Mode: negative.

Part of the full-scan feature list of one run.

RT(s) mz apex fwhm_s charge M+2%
1100 240.855 3.2e1 7 - -
1100 546.595 2.5e1 6 - -
1100 146.932 2.3e1 8 - -
1101 515.580 3.1e1 13 - -
1101 312.774 2.9e1 8 - -
1101 247.930 2.7e1 26 - -
1101 596.543 2.6e1 11 - -
1101 656.485 2.4e1 7 - -
1102 456.656 2.6e1 7 - -
1102 218.818 2.4e1 22 - -
1102 514.582 2.1e1 4 - -
1102 274.787 1.9e1 9 - -
1103 509.590 3.1e1 15 - -
1103 433.665 2.8e1 9 - -
1104 309.777 3.5e1 13 - -
1104 394.814 3.3e1 23 - -
1104 507.597 3.2e1 9 - -
1104 246.848 2.4e1 9 - -
1104 608.603 2.1e1 6 - -
1104 441.662 2.0e1 8 - -
1104 537.705 1.9e1 13 - -
1105 144.891 3.5e1 53 - -
1105 102.943 2.5e1 13 - -
1105 517.603 2.1e1 15 - -
1106 445.658 3.3e1 5 - -
1106 202.886 2.3e1 8 - -
1106 594.630 2.1e1 4 - -
1106 219.827 1.6e1 6 - -
1107 356.706 2.3e1 6 - -
1107 260.817 1.6e1 10 - -
1108 438.672 3.0e1 7 - -
1108 259.815 1.6e1 13 - -
1109 591.563 3.0e1 6 - -
1109 214.818 1.6e1 12 - -
1109 273.789 1.6e1 9 - -
1109 166.881 1.6e1 6 - -
1110 522.604 2.9e1 7 - -
1111 391.820 1.7e1 16 - -
1112 217.822 2.3e1 16 - -
1112 184.884 1.8e1 8 - -
1113 508.599 3.0e1 15 - -
1113 321.773 1.6e1 6 - -
1114 450.665 3.6e1 12 - -
1114 218.822 2.6e1 24 - -
1114 457.777 1.6e1 8 - -
1115 514.601 2.4e1 11 - -
1115 599.545 1.7e1 14 - -
1116 163.884 2.2e1 6 - -
1116 146.930 2.0e1 11 - -
1116 243.849 1.9e1 10 - -
1116 505.600 1.9e1 8 - -
1117 366.716 3.6e1 13 - -
1117 388.807 2.1e1 8 - -
1117 600.548 1.3e1 9 - -
1118 509.606 3.2e1 7 - -
1118 436.659 2.6e1 7 - -
1118 441.674 2.0e1 8 - -
1118 555.633 1.7e1 14 - -
1118 270.855 1.7e1 11 - -
1119 439.658 2.4e1 5 - -
1119 511.619 2.4e1 9 - -
1119 370.719 2.1e1 7 - -
1120 780.467 1.5e1 9 - -
1121 365.707 3.4e1 12 - -
1121 594.558 3.1e1 9 - -
1121 166.886 1.9e1 17 - -
1121 596.542 1.8e1 9 - -
1122 416.676 2.2e1 8 - -
1122 163.884 1.7e1 7 - -
1122 712.480 1.3e1 9 - -
1123 536.689 1.9e1 6 - -
1123 142.891 1.7e1 17 - -
1123 379.700 1.7e1 4 - -
1123 410.704 1.4e1 7 - -
1124 184.881 2.4e1 21 - -
1124 423.691 1.9e1 8 - -
1124 188.879 1.5e1 10 - -
1124 373.698 1.4e1 5 - -
1124 582.559 1.4e1 10 - -
1125 392.805 3.3e1 7 - -
1126 359.703 3.2e1 10 - -
1126 216.823 1.7e1 7 - -
1126 473.649 1.6e1 9 - -
1127 247.931 2.9e1 9 - -
1127 400.695 2.2e1 10 - -
1127 505.603 2.2e1 6 - -
1127 399.702 1.8e1 7 - -
1127 401.709 1.7e1 16 - -
1127 381.691 1.3e1 6 - -
1128 454.651 2.2e1 5 - -
1128 401.789 1.8e1 9 - -
1128 431.652 1.7e1 8 - -
1128 731.492 1.6e1 8 - -
1128 324.748 1.6e1 6 - -
1128 304.866 1.6e1 6 - -
1128 583.562 1.5e1 9 - -
1129 358.718 2.6e1 10 - -
1129 276.787 1.4e1 21 - -
1129 428.658 1.3e1 12 - -
1131 434.652 2.2e1 10 - -
1131 406.696 1.6e1 8 - -
1131 414.668 1.3e1 10 - -
1131 609.578 9.6e0 10 - -
1132 246.849 2.9e1 31 - -
1132 340.847 1.7e1 12 - -
1132 376.696 1.7e1 6 - -
1132 270.860 1.6e1 8 - -
1132 222.824 1.5e1 7 - -
1133 240.855 3.1e1 28 - -
1133 388.813 2.0e1 15 - -
1133 202.887 1.6e1 13 - -
1133 245.810 8.2e0 5 - -
1134 393.824 2.6e1 7 - -
1134 429.786 1.8e1 6 - -
1135 448.663 3.5e1 16 - -
1135 137.003 3.2e1 49 - -
1135 217.818 2.2e1 16 - -
1135 738.531 1.3e1 13 - -
1136 396.822 2.4e1 14 - -
1136 214.824 1.6e1 15 - -
1137 296.787 2.5e1 11 - -
1137 242.859 2.0e1 8 - -
1137 527.696 2.0e1 16 - -
1137 218.818 1.7e1 15 - -
1138 674.556 2.2e1 15 - -
1138 671.540 2.2e1 7 - -
1138 145.891 1.9e1 6 - -
1138 443.661 1.6e1 6 - -
1139 392.807 3.4e1 10 - -
1140 187.882 2.3e1 18 - -
1140 445.666 2.2e1 16 - -
1140 476.670 1.9e1 6 - -
1140 683.582 1.8e1 8 - -
1140 531.711 1.7e1 13 - -
1140 400.695 1.6e1 6 - -
1141 142.890 1.8e1 8 - -
1141 548.602 1.6e1 12 - -
1141 415.676 1.0e1 7 - -
1142 242.852 2.7e1 7 - -
1142 190.881 2.7e1 41 - -
1142 599.571 2.5e1 9 - -
1142 630.577 2.2e1 5 - -
1142 379.701 2.0e1 6 - -
1142 402.699 1.5e1 8 - -
1143 247.933 2.6e1 33 - -
1143 202.884 2.0e1 7 - -
1143 529.693 1.5e1 8 - -
1143 188.881 1.3e1 13 - -
1143 178.848 1.1e1 6 - -
1144 486.676 1.9e1 9 - -
1144 534.693 1.8e1 8 - -
1145 404.707 2.2e1 8 - -
1146 146.896 2.7e1 10 - -
1146 244.853 2.4e1 16 - -
1146 217.826 1.8e1 14 - -
1146 663.508 1.8e1 11 - -
1146 510.604 1.7e1 7 - -
1146 166.888 1.5e1 12 - -
1146 102.928 1.3e1 11 - -
1147 309.773 2.3e1 6 - -
1147 148.896 1.9e1 30 - -
1147 319.755 1.7e1 7 - -
1147 484.662 1.4e1 9 - -
1147 749.520 1.2e1 8 - -
1148 564.692 1.6e1 8 - -
1149 502.604 2.1e1 7 - -
1149 377.699 2.0e1 11 - -
1149 450.758 1.5e1 11 - -
1150 390.810 3.1e1 15 - -
1150 404.699 2.2e1 12 - -
1150 356.707 1.9e1 18 - -
1151 396.813 2.5e1 8 - -
1151 340.841 2.2e1 8 - -
1151 273.786 1.3e1 7 - -
1152 270.852 2.1e1 9 - -
1152 166.881 1.4e1 10 - -
1152 222.818 1.4e1 11 - -
1152 552.594 1.3e1 8 - -
1153 366.708 2.9e1 11 - -
1153 406.699 1.4e1 8 - -
1154 220.819 2.3e1 19 - -
1155 446.666 2.6e1 10 - -
1155 216.819 2.2e1 23 - -
1155 202.884 1.8e1 13 - -
1155 270.787 1.8e1 6 - -
1155 102.933 1.7e1 12 - -
1156 390.804 3.0e1 14 - -
1156 369.718 1.9e1 7 - -
1156 454.660 1.5e1 9 - -
1156 716.497 1.4e1 9 - -
1156 629.556 9.1e0 5 - -
1157 531.700 2.2e1 13 - -
1157 578.557 1.6e1 8 - -
1157 187.886 1.5e1 15 - -
1158 593.534 1.8e1 12 - -
1160 217.821 2.0e1 7 - -
1161 392.812 2.8e1 13 - -
1162 142.890 1.3e1 11 - -
1164 436.663 2.1e1 21 - -
1164 222.823 1.9e1 7 - -
1164 388.823 1.8e1 9 - -
